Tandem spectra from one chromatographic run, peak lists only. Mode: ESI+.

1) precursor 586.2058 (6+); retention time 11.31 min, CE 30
[243.152:97.6]  [251.665:45.9]  [265.164:61.4]  [273.677:26.5]  [281.103:55.5]  [283.175:43.5]
[295.692:30.8]  [309.192:28.2]  [325.129:42.1]  [327.202:33.4]  [462.202:100.0]  [463.210:51.4]
[525.634:24.1]  [531.310:59.5]

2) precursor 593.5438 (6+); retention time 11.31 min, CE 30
[251.665:50.7]  [265.165:100.0]  [273.679:35.9]  [283.175:59.3]  [285.515:42.6]  [295.692:32.0]
[309.191:37.9]  [327.202:37.3]  [353.218:51.3]  [371.228:28.4]  [415.254:28.9]  [587.869:52.9]
[588.032:44.5]  [590.707:45.6]

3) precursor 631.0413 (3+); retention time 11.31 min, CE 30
[133.086:43.3]  [149.023:24.6]  [177.112:22.0]  [193.050:67.0]  [194.053:7.4]  [221.139:10.9]
[237.076:100.0]  [238.079:13.4]  [281.102:9.8]  [599.251:6.2]  [625.701:7.2]  [631.043:6.2]
[819.511:9.3]  [820.013:11.5]

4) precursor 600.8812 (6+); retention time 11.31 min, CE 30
[251.665:78.7]  [265.165:100.0]  [273.678:50.4]  [281.102:60.4]  [283.175:55.1]  [353.217:43.4]
[560.661:45.2]  [595.209:56.9]  [595.376:51.7]  [596.022:56.3]  [598.045:58.9]  [598.214:46.4]
[598.379:50.1]  [775.487:43.3]

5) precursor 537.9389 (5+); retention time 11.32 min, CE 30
[190.120:17.2]  [193.050:43.3]  [199.125:79.2]  [205.107:19.9]  [221.139:100.0]  [221.641:25.2]
[237.076:52.2]  [243.152:42.7]  [265.165:23.4]  [281.102:27.8]  [283.175:20.2]  [325.129:16.7]
[327.202:17.5]  [534.936:16.1]

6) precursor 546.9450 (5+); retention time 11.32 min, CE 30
[193.050:75.6]  [199.125:62.9]  [205.108:24.4]  [221.139:100.0]  [229.653:28.2]  [237.076:92.5]
[243.152:36.3]  [265.165:30.5]  [281.102:82.7]  [325.129:53.9]  [369.154:33.1]  [541.974:24.5]
[543.539:22.9]  [679.419:35.4]

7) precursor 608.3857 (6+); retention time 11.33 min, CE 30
[251.665:45.6]  [265.165:100.0]  [273.678:43.0]  [283.175:53.7]  [300.191:33.2]  [303.170:45.5]
[304.174:54.6]  [309.190:41.1]  [327.201:41.3]  [353.218:33.2]  [415.255:28.8]  [602.544:31.5]
[602.711:38.2]  [605.550:39.3]

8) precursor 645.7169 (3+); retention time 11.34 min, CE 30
[133.086:39.7]  [149.023:19.6]  [177.112:20.5]  [193.050:54.3]  [194.053:5.9]  [221.139:10.3]
[237.076:100.0]  [238.079:13.9]  [281.102:11.1]  [640.043:6.3]  [640.377:9.1]  [645.720:8.0]
[841.525:10.9]  [842.027:11.7]

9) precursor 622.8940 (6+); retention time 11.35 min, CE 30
[265.165:100.0]  [270.841:37.5]  [273.678:41.1]  [283.175:63.4]  [300.192:45.5]  [309.191:44.2]
[327.202:51.6]  [353.218:44.5]  [468.213:41.3]  [605.297:56.1]  [617.222:41.6]  [620.060:56.8]
[620.226:54.5]  [620.391:39.3]

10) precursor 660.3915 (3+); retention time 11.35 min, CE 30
[149.024:22.5]  [177.112:24.9]  [193.050:60.1]  [199.125:6.2]  [221.139:11.8]  [237.076:100.0]
[238.079:10.0]  [281.103:10.7]  [325.129:6.0]  [654.719:8.9]  [655.051:6.5]  [660.395:16.0]
[863.538:12.7]  [864.039:9.1]

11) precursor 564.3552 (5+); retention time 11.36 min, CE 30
[199.125:69.1]  [199.627:12.2]  [221.139:100.0]  [221.640:15.7]  [229.652:12.4]  [237.076:12.8]
[243.152:36.8]  [243.652:16.0]  [265.165:33.6]  [283.175:18.5]  [371.228:12.1]  [561.150:15.8]
[561.352:15.2]  [564.359:14.8]

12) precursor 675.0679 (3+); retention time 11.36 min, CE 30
[149.023:24.8]  [177.112:22.0]  [193.050:69.3]  [194.053:6.0]  [221.139:10.1]  [237.076:100.0]
[238.079:12.4]  [281.102:10.9]  [325.128:7.0]  [669.393:6.5]  [669.727:10.0]  [675.068:12.5]
[885.552:10.8]  [886.052:10.7]

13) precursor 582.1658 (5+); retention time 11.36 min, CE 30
[205.107:22.0]  [221.139:94.3]  [229.652:24.1]  [237.076:100.0]  [243.152:29.3]  [265.164:21.3]
[281.102:41.3]  [325.129:25.8]  [369.156:19.3]  [578.762:40.8]  [578.961:40.7]  [579.160:18.6]
[679.420:25.4]  [723.445:24.0]

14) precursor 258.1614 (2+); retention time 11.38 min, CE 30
[55.055:28.4]  [57.071:11.9]  [60.081:24.0]  [67.055:12.0]  [69.070:38.6]  [81.070:25.1]
[83.086:20.8]  [85.029:100.0]  [88.039:39.0]  [95.086:26.1]  [144.567:25.5]  [157.575:11.7]
[162.112:36.3]  [249.647:12.5]

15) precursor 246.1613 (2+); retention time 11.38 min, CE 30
[57.071:42.0]  [58.996:37.8]  [60.081:17.6]  [67.818:14.3]  [71.086:15.9]  [85.029:100.0]
[86.990:42.1]  [105.001:23.3]  [223.159:18.4]  [272.186:17.3]  [286.202:10.2]  [300.216:16.5]
[314.233:20.5]  [370.295:31.4]

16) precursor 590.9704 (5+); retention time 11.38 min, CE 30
[221.139:100.0]  [229.652:22.6]  [237.076:75.8]  [243.152:43.1]  [251.665:16.5]  [265.165:25.4]
[281.102:62.2]  [283.174:21.1]  [325.129:42.5]  [343.167:19.3]  [369.155:22.2]  [586.001:22.0]
[587.568:26.1]  [587.767:33.4]

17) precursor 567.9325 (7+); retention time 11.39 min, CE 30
[273.678:54.7]  [281.102:99.8]  [283.176:100.0]  [300.191:41.7]  [309.191:43.6]  [325.128:59.4]
[327.201:62.9]  [353.217:57.5]  [371.226:53.8]  [397.243:43.0]  [415.253:53.6]  [503.309:35.9]
[591.363:47.1]  [679.420:41.8]

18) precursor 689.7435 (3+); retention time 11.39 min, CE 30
[149.024:19.8]  [177.112:23.5]  [193.050:52.8]  [194.053:5.7]  [221.139:11.5]  [237.076:100.0]
[238.079:14.1]  [281.102:15.2]  [325.129:7.6]  [684.069:6.6]  [684.402:8.4]  [689.745:18.8]
[907.564:8.3]  [908.066:9.7]

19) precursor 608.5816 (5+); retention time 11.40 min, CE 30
[221.139:100.0]  [237.076:19.3]  [243.152:45.9]  [251.665:18.5]  [265.165:26.1]  [283.176:23.1]
[291.170:67.3]  [292.174:68.0]  [591.363:18.2]  [604.977:21.8]  [605.178:50.6]  [605.378:53.5]
[605.575:24.8]  [608.583:29.5]

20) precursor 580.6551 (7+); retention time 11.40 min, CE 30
[281.102:100.0]  [283.175:40.2]  [295.691:16.0]  [300.193:16.7]  [309.191:27.7]  [325.129:66.4]
[327.201:27.4]  [353.217:27.8]  [369.154:33.0]  [371.227:21.0]  [397.245:17.5]  [413.181:14.9]
[415.254:15.1]  [459.282:23.1]

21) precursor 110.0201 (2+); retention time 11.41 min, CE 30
[97.426:100.0]  [139.191:18.7]  [139.315:18.7]  [148.792:17.9]

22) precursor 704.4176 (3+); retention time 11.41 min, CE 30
[149.023:20.8]  [177.112:30.9]  [193.050:50.0]  [199.125:7.7]  [221.139:13.1]  [237.076:100.0]
[238.080:10.4]  [281.102:21.6]  [325.129:11.6]  [698.744:10.7]  [699.078:8.3]  [704.421:27.6]
[929.577:10.3]  [930.079:8.8]

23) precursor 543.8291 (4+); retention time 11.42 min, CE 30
[155.099:8.6]  [177.112:41.7]  [193.050:71.8]  [194.053:7.1]  [199.125:13.4]  [221.139:20.3]
[237.076:100.0]  [238.079:13.4]  [243.152:8.1]  [265.165:5.1]  [281.102:8.9]  [325.127:5.5]
[719.095:9.1]  [719.430:9.3]

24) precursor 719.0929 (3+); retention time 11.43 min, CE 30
[149.024:22.3]  [177.112:28.1]  [193.050:51.7]  [199.125:6.3]  [221.139:15.0]  [237.076:100.0]
[238.079:11.2]  [281.102:23.2]  [325.129:14.0]  [713.420:10.8]  [713.754:11.9]  [719.093:30.0]
[951.591:12.7]  [952.089:9.5]

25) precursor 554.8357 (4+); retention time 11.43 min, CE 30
[177.112:37.2]  [193.050:74.2]  [194.053:8.5]  [199.125:12.6]  [221.139:20.6]  [229.652:7.6]
[237.076:100.0]  [238.079:12.3]  [243.152:7.8]  [281.102:17.8]  [325.129:11.9]  [369.155:10.4]
[733.773:8.1]  [734.103:9.4]

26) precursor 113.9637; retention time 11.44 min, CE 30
[56.806:24.2]  [58.292:20.3]  [60.149:21.7]  [71.554:23.3]  [85.386:23.6]  [86.397:25.1]
[94.461:24.3]  [97.422:100.0]  [97.429:41.5]

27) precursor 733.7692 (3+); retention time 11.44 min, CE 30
[177.112:27.3]  [193.050:52.3]  [221.139:11.8]  [237.076:100.0]  [238.079:11.7]  [281.102:31.9]
[325.129:16.3]  [369.155:8.8]  [728.094:6.4]  [728.428:15.1]  [728.761:6.5]  [733.771:24.5]
[973.602:7.5]  [974.104:7.5]

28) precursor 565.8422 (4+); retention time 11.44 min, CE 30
[177.112:38.9]  [193.050:69.3]  [194.053:8.7]  [199.125:14.5]  [221.139:21.7]  [237.076:100.0]
[238.079:14.6]  [243.152:7.5]  [251.665:6.5]  [281.103:11.5]  [325.129:6.0]  [748.445:7.2]
[748.780:10.2]  [749.116:9.0]

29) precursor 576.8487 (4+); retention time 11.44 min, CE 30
[177.112:41.8]  [193.050:82.6]  [194.053:7.8]  [199.125:15.2]  [221.139:22.5]  [229.652:7.7]
[237.076:100.0]  [238.079:13.4]  [243.152:7.0]  [281.102:18.3]  [325.129:11.3]  [369.155:8.9]
[572.843:7.2]  [763.455:8.5]

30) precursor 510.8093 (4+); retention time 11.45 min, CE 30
[177.112:21.4]  [193.050:22.6]  [209.133:11.3]  [221.138:10.9]  [281.102:16.6]  [319.242:20.7]
[325.129:13.6]  [337.253:51.9]  [338.257:16.7]  [456.311:100.0]  [457.314:34.5]  [474.322:54.5]
[475.325:20.7]  [492.332:25.3]

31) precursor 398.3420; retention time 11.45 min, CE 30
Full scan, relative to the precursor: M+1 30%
[98.096:2.2]  [398.342:100.0]

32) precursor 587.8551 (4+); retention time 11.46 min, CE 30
[177.112:39.2]  [193.050:74.1]  [194.053:6.8]  [199.125:12.9]  [221.139:19.5]  [237.076:100.0]
[238.079:12.9]  [243.152:7.5]  [251.665:5.9]  [281.102:14.4]  [325.129:6.4]  [583.849:6.4]
[777.796:5.8]  [778.131:8.0]

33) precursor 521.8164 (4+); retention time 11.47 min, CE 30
[146.094:21.8]  [149.024:31.8]  [155.099:18.2]  [176.076:34.7]  [177.112:100.0]  [193.050:88.5]
[198.088:21.5]  [199.125:30.3]  [221.139:40.3]  [237.076:43.8]  [281.102:77.3]  [325.129:57.0]
[369.154:36.5]  [413.181:20.7]

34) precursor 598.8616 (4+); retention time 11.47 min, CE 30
[177.112:40.3]  [193.050:74.7]  [194.053:8.0]  [199.126:13.4]  [221.139:22.7]  [237.076:100.0]
[238.080:12.8]  [243.152:9.2]  [281.102:21.1]  [325.129:12.7]  [369.154:8.7]  [594.857:11.1]
[595.109:7.0]  [792.806:7.1]

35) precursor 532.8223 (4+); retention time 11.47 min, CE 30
[149.023:43.8]  [176.076:39.6]  [177.112:97.5]  [193.050:100.0]  [198.089:21.6]  [199.126:26.4]
[221.139:43.2]  [237.076:54.2]  [281.102:85.8]  [309.097:19.7]  [325.129:62.5]  [369.154:40.8]
[413.181:21.9]  [435.739:34.6]

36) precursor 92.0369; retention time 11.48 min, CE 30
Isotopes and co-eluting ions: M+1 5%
[52.019:100.0]  [59.931:19.6]  [74.014:15.7]  [89.002:76.1]

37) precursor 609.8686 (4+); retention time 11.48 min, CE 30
[177.112:46.8]  [193.050:66.7]  [194.053:7.9]  [199.125:15.1]  [221.139:22.3]  [237.076:100.0]
[238.079:14.0]  [243.152:8.5]  [281.102:18.3]  [325.129:8.6]  [369.155:7.0]  [605.612:7.4]
[605.864:13.7]  [606.114:9.1]

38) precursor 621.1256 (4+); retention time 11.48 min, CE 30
[177.112:39.6]  [193.050:69.1]  [194.053:6.4]  [199.125:13.3]  [221.139:19.9]  [237.076:100.0]
[238.079:12.3]  [243.152:6.5]  [281.102:19.4]  [325.129:12.4]  [369.154:7.6]  [616.619:6.7]
[616.870:10.4]  [617.118:7.6]

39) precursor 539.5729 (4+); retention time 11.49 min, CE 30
[149.023:42.5]  [155.099:17.4]  [162.112:37.9]  [176.076:28.0]  [177.112:100.0]  [193.050:94.9]
[198.089:15.3]  [199.125:34.5]  [221.139:43.5]  [237.076:65.9]  [281.102:65.3]  [325.128:43.6]
[369.154:29.4]  [413.180:14.8]

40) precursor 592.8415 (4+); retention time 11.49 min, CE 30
[168.107:15.2]  [175.096:8.8]  [176.076:8.2]  [177.112:63.8]  [193.050:60.7]  [199.125:29.2]
[221.139:37.1]  [237.076:100.0]  [238.079:12.4]  [243.152:13.3]  [265.165:8.2]  [281.102:18.3]
[283.175:8.1]  [325.129:10.6]

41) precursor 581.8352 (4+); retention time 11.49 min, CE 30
[168.107:17.3]  [175.096:11.0]  [176.075:13.3]  [177.112:80.9]  [193.050:71.5]  [199.125:32.9]
[221.139:43.1]  [237.076:100.0]  [243.152:18.2]  [265.165:11.8]  [281.102:34.6]  [283.175:10.3]
[325.129:27.2]  [369.154:14.0]

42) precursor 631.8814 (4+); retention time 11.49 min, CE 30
[177.112:39.0]  [193.050:68.6]  [194.053:8.2]  [199.125:11.4]  [221.138:19.2]  [237.076:100.0]
[238.079:13.1]  [281.102:17.5]  [325.128:8.7]  [627.625:8.5]  [627.876:17.9]  [628.125:9.9]
[631.885:6.6]  [758.144:6.8]

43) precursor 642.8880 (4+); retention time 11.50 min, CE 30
[177.112:37.2]  [193.050:69.7]  [194.053:7.7]  [199.125:12.3]  [221.139:19.3]  [237.076:100.0]
[238.079:12.2]  [243.152:7.3]  [281.102:19.7]  [325.128:10.0]  [369.155:7.3]  [638.633:9.8]
[638.883:18.9]  [639.133:10.3]

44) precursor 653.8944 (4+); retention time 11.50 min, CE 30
[193.049:66.5]  [194.053:8.0]  [199.125:8.8]  [221.138:18.2]  [237.076:100.0]  [238.079:12.9]
[281.102:16.6]  [325.128:9.4]  [649.639:13.4]  [649.889:22.1]  [650.139:12.7]  [650.388:7.5]
[653.897:8.6]  [787.493:6.8]

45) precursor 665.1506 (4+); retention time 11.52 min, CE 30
[193.050:63.1]  [199.125:9.3]  [221.139:20.5]  [237.076:100.0]  [238.079:11.7]  [281.102:22.2]
[325.129:13.4]  [369.155:8.4]  [660.646:14.8]  [660.896:21.0]  [661.146:13.5]  [661.396:8.2]
[665.152:18.9]  [802.167:7.2]

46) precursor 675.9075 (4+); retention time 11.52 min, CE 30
[193.050:61.2]  [194.053:7.2]  [199.125:10.0]  [221.139:18.0]  [237.076:100.0]  [238.079:12.8]
[281.102:16.9]  [325.129:10.9]  [369.155:6.8]  [671.653:12.5]  [671.902:20.4]  [672.152:10.9]
[672.406:6.3]  [675.911:14.2]

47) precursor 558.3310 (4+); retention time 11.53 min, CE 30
[155.099:16.1]  [176.076:20.5]  [177.112:84.8]  [193.050:100.0]  [194.054:10.9]  [198.089:12.3]
[199.125:26.3]  [221.139:40.0]  [237.076:90.0]  [238.080:13.2]  [243.152:12.4]  [281.102:38.3]
[325.129:22.3]  [369.155:17.2]

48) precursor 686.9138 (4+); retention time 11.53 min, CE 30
[193.050:61.1]  [199.125:11.5]  [221.139:18.1]  [237.076:100.0]  [238.080:13.0]  [281.102:25.7]
[325.129:17.8]  [369.155:11.1]  [682.659:11.6]  [682.910:21.7]  [683.159:18.0]  [683.409:8.2]
[686.917:19.7]  [831.521:8.3]

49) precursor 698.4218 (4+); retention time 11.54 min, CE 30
[193.050:63.2]  [194.053:6.8]  [199.125:8.8]  [221.139:18.3]  [237.076:100.0]  [238.079:15.1]
[281.102:23.1]  [325.129:13.2]  [369.156:7.9]  [693.663:11.6]  [693.916:18.2]  [694.167:15.4]
[694.416:8.8]  [698.423:29.5]

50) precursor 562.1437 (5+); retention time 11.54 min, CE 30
[193.050:79.6]  [194.053:6.2]  [199.125:19.7]  [221.139:23.4]  [237.076:100.0]  [238.079:10.6]
[243.152:7.8]  [281.102:25.9]  [283.175:6.9]  [325.129:18.3]  [369.155:12.3]  [697.922:8.0]
[698.171:7.7]  [698.422:7.0]

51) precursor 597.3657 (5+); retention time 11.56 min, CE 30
[221.139:25.2]  [229.653:4.5]  [237.076:100.0]  [238.079:12.8]  [243.152:9.3]  [265.165:6.9]
[281.102:20.4]  [283.175:4.4]  [325.128:12.1]  [369.155:8.5]  [593.960:6.7]  [741.948:5.2]
[742.199:12.1]  [742.450:9.6]

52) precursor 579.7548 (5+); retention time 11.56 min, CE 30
[199.126:19.5]  [221.139:33.6]  [237.076:100.0]  [238.080:13.0]  [243.152:13.5]  [265.165:6.9]
[281.103:28.8]  [283.175:7.2]  [325.129:21.5]  [369.155:14.2]  [413.181:7.4]  [576.349:9.0]
[720.187:8.4]  [720.435:6.5]

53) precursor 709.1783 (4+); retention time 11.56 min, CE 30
[199.125:13.7]  [221.139:29.5]  [237.076:100.0]  [238.079:14.8]  [251.665:10.9]  [281.102:67.3]
[325.129:46.5]  [369.155:25.2]  [700.883:11.5]  [704.672:21.6]  [704.922:33.1]  [705.173:19.6]
[705.425:10.9]  [709.185:43.4]

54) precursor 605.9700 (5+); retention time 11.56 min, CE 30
[221.139:24.0]  [237.076:100.0]  [238.080:11.6]  [243.152:9.2]  [265.165:6.4]  [281.103:24.5]
[301.155:8.6]  [325.129:15.7]  [369.155:11.1]  [602.765:9.5]  [602.968:6.2]  [752.953:5.6]
[753.207:11.2]  [753.454:10.8]

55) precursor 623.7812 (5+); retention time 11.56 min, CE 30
[221.139:26.9]  [229.653:5.8]  [237.076:100.0]  [238.079:11.4]  [243.151:10.5]  [251.665:5.6]
[265.165:6.2]  [281.102:23.6]  [325.129:14.1]  [369.155:9.3]  [620.373:18.1]  [620.574:9.9]
[775.219:10.1]  [775.469:10.7]

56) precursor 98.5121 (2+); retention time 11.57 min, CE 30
[54.373:8.6]  [57.935:22.6]  [67.787:71.5]  [70.066:14.6]  [71.050:16.3]  [72.938:26.3]
[79.055:46.5]  [81.070:100.0]  [87.004:33.0]  [90.947:10.8]  [98.512:8.7]  [113.964:17.7]
[131.974:16.5]  [162.144:9.8]

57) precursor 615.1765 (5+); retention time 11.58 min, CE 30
[221.139:33.5]  [237.076:100.0]  [238.080:11.8]  [243.152:11.0]  [251.665:6.4]  [265.165:9.2]
[281.102:30.6]  [283.175:6.1]  [325.129:21.7]  [369.155:13.4]  [611.571:10.5]  [611.771:12.5]
[611.971:5.9]  [764.217:6.2]

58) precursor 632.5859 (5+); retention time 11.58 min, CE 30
[221.139:36.2]  [237.076:100.0]  [238.080:12.0]  [243.152:11.8]  [265.165:7.9]  [281.102:37.3]
[325.129:25.1]  [369.155:14.5]  [413.181:8.7]  [628.982:7.2]  [629.182:18.4]  [629.383:15.1]
[629.583:10.2]  [632.586:9.2]

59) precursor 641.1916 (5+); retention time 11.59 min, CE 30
[221.139:32.8]  [237.076:100.0]  [238.079:13.4]  [243.152:11.3]  [265.165:8.5]  [281.103:31.0]
[283.175:7.2]  [325.129:21.2]  [369.155:13.6]  [413.181:6.4]  [637.787:6.4]  [637.988:15.8]
[638.187:14.6]  [638.388:9.6]

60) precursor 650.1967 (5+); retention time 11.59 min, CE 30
[229.652:6.1]  [237.076:100.0]  [238.079:11.1]  [243.152:9.4]  [265.164:8.5]  [281.102:32.6]
[325.129:21.7]  [369.155:13.6]  [413.180:5.9]  [646.593:9.1]  [646.792:20.0]  [646.990:15.2]
[647.191:6.9]  [650.197:11.5]

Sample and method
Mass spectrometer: Thermo Scientific Q Exactive Plus
